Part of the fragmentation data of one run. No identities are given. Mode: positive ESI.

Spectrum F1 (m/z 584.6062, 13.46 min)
101.072 21
110.066 23
120.079 34
136.075 68
175.115 26
217.136 36
363.218 27
510.244 24
575.818 46
584.606 100

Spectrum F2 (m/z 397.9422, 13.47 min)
110.072 100
120.080 82
222.083 17
225.097 14
231.123 25
239.116 18
267.107 14
331.214 17
339.219 16
381.192 16

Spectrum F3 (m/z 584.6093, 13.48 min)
120.081 94
136.074 56
165.057 69
175.119 73
217.139 66
363.220 100
389.275 53
417.260 51
575.584 68
576.063 61

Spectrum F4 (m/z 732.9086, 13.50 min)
184.073 100
338.277 9
339.292 23
340.286 17
392.297 17
508.828 8
589.555 10
590.562 10
591.571 19
732.911 70

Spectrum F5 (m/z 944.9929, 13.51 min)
168.074 28
203.128 24
248.990 25
359.165 59
587.650 24
605.540 30
627.535 26
916.398 28
926.799 24
945.001 100

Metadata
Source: Homo sapiens
MS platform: maXis
Study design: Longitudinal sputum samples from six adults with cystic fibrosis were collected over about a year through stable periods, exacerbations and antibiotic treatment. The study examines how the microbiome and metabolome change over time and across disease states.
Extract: ethyl acetate and methanol
Clinical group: cystic fibrosis
Material: sputum
Method: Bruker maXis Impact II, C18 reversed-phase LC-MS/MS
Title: Longitudinal CF Sputum Samples
Accession: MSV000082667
